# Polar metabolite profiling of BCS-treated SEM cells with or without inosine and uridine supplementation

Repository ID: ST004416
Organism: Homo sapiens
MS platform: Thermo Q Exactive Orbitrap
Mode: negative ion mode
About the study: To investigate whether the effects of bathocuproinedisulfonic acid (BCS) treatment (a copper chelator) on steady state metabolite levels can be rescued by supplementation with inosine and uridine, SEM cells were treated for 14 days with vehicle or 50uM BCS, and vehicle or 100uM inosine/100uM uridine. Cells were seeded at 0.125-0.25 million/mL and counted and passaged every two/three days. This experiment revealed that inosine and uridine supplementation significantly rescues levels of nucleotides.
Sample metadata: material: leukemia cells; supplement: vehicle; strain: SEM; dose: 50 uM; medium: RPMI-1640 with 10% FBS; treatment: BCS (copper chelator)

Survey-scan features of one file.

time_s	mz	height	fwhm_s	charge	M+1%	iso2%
872	210.035	2.3e4	30	-	-	-
872	329.015	2.2e4	12	-	-	-
873	185.119	3.0e4	72	-	-	-
873	445.062	2.7e4	17	-	-	-
873	477.052	2.6e4	35	-	-	-
873	211.002	1.8e4	7	-	-	-
874	391.982	3.1e4	57	-	-	-
874	143.917	2.0e4	12	-	-	-
875	314.006	3.1e4	126	-	-	-
876	288.950	7.4e4	112	-	-	-
876	501.216	3.2e4	31	-	-	-
876	228.161	2.2e4	13	-	-	-
876	381.048	2.0e4	31	-	-	-
876	175.062	1.8e4	11	-	-	-
878	138.972	3.1e4	74	-	-	-
878	135.047	2.8e4	46	-	-	-
878	219.042	2.7e4	23	-	-	-
878	222.983	2.4e4	23	-	-	-
878	327.181	2.0e4	22	-	-	-
879	127.005	5.2e5	15	-	-	-
879	195.907	1.7e5	155	-	-	-
879	395.000	3.4e4	47	-	-	-
879	164.985	3.1e4	82	-	-	-
879	394.756	2.5e4	10	-	-	-
879	225.005	2.5e4	25	-	-	-
879	164.029	2.4e4	11	-	-	-
879	137.045	1.9e4	17	-	-	-
879	360.971	1.9e4	19	-	-	-
880	80.965	5.7e5	18	-	-	-
880	138.021	4.8e5	36	-	-	-
880	185.988	1.8e5	31	-	-	-
880	381.970	7.7e4	25	-	-	-
880	156.003	1.8e4	7	-	-	-
881	145.016	5.3e5	6	-	-	-
881	384.003	6.6e4	18	-	-	-
881	282.993	4.0e4	163	-	-	-
881	350.861	3.9e4	139	-	-	-
882	229.977	4.4e5	29	1	10	-
882	273.883	6.8e4	40	-	-	-
882	263.475	2.3e4	19	-	-	-
